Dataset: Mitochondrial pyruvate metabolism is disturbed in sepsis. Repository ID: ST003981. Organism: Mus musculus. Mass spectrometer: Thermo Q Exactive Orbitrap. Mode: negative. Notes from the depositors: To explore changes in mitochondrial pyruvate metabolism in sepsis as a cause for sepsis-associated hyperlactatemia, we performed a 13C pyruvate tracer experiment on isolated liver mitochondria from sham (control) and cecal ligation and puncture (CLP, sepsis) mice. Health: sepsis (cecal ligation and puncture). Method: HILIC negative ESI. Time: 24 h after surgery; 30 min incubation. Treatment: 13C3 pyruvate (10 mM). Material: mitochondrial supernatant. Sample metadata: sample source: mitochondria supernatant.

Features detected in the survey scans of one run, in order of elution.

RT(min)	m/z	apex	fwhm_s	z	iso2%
34.61	385.006	6.5e5	7	-	-
34.61	359.029	5.4e5	10	-	-
34.61	276.990	3.8e5	19	-	-
34.61	583.022	3.2e5	9	-	-
34.61	373.045	3.1e5	9	-	-
34.61	501.018	3.1e5	9	-	-
34.62	345.013	5.1e6	13	1	3
34.62	427.018	2.1e6	13	-	-
34.62	485.023	1.1e6	11	1	-
34.62	333.052	1.0e6	14	-	-
34.62	413.001	6.7e5	9	-	-
34.62	403.020	4.0e5	13	-	-
34.62	443.012	3.6e5	10	-	-
34.63	649.030	4.5e5	10	-	-
34.63	374.012	3.4e5	14	-	-
34.64	567.027	8.5e5	11	1	-
34.64	497.060	4.0e5	12	-	-
34.65	224.023	1.7e6	22	-	-
34.65	141.014	8.5e5	5	-	-
34.65	509.022	6.6e5	13	-	-
34.65	415.056	6.5e5	13	1	-
34.65	113.993	3.4e5	26	-	-
34.65	292.009	3.4e5	20	-	-
34.65	731.032	3.3e5	9	-	-
34.66	143.021	1.3e6	27	-	-
34.67	470.032	7.7e5	14	-	-
34.67	715.037	5.3e5	12	1	-
34.67	358.993	3.8e5	17	-	-
34.68	291.006	4.6e6	19	-	-
34.68	373.009	2.9e6	17	-	-
34.68	455.012	1.4e6	14	1	-
34.68	537.016	7.2e5	13	-	-
34.68	307.025	4.7e5	16	-	-
34.69	619.019	3.9e5	13	-	-
34.70	142.020	6.8e6	28	-	-
34.70	633.035	1.1e6	13	-	-
34.70	552.035	3.7e5	14	1	-
34.72	212.080	3.3e5	8	-	-
34.73	469.028	6.0e6	14	-	-
34.73	306.025	2.4e6	18	-	-
34.73	551.032	2.3e6	14	-	-
34.73	127.996	6.1e5	24	-	-
34.73	225.024	3.4e5	19	-	-
34.79	147.030	3.3e5	40	-	-
34.80	130.944	8.0e6	4	-	-
34.83	141.020	8.3e5	10	-	-
34.85	99.009	8.1e5	100	-	-
34.85	402.999	4.1e5	18	-	-
34.86	320.995	6.7e5	20	-	-
34.91	299.005	1.4e6	5	-	-
34.94	130.944	8.1e6	5	-	-
34.95	447.034	7.8e5	19	1	19
34.95	174.002	4.0e5	19	-	-
34.96	365.030	1.8e6	17	1	17
34.96	462.088	1.2e6	18	-	-
34.97	283.027	5.1e6	19	1	-
34.98	460.072	4.5e5	20	1	-
34.99	202.026	2.5e6	20	1	-
34.99	187.010	1.4e6	21	-	-
34.99	236.991	3.8e5	20	-	-
35.00	156.991	2.1e6	44	-	-
35.02	203.023	3.0e6	20	1	-
35.02	351.014	3.5e5	16	-	-
35.03	481.982	4.5e5	55	-	-
35.04	299.005	3.5e6	8	-	-
35.05	269.012	8.3e5	17	1	16
35.05	285.025	6.9e5	18	-	-
35.05	284.028	5.0e5	18	-	-
35.06	381.007	1.0e6	26	1	-
35.06	463.011	3.8e5	21	-	-
35.10	87.045	8.7e6	3	-	-
35.10	284.989	4.9e5	38	-	-
35.12	343.035	4.2e5	16	-	-
35.13	299.005	4.6e6	15	-	-
35.13	399.978	7.1e5	73	-	-
35.13	359.012	6.4e5	19	-	-
35.13	173.104	4.0e5	37	-	-
35.13	141.020	3.5e5	7	-	-
35.14	130.944	6.6e6	11	-	-
35.17	189.979	1.2e6	32	-	-
35.18	374.990	9.5e5	24	-	-
35.18	398.980	6.2e5	70	-	-
35.18	376.986	4.3e5	20	-	-
35.18	300.008	3.8e5	31	-	-
35.18	377.983	3.6e5	20	-	-
35.18	335.973	3.2e5	21	-	-
35.18	264.996	3.2e5	8	-	-
35.19	189.008	7.0e5	30	-	-
35.20	87.045	8.0e6	9	-	-
35.21	219.007	4.5e5	33	-	-
35.22	303.985	3.2e5	28	-	-
35.25	231.978	9.1e5	31	-	-
35.25	235.998	1.6e6	23	1	-
35.27	345.995	3.1e5	26	-	-
35.28	158.939	4.8e6	14	-	-
35.28	116.928	3.9e6	15	-	-
35.28	249.977	3.2e6	29	-	-
35.28	221.983	3.1e6	13	-	-
35.28	202.987	2.1e6	43	-	-
35.28	207.967	1.7e6	28	1	-
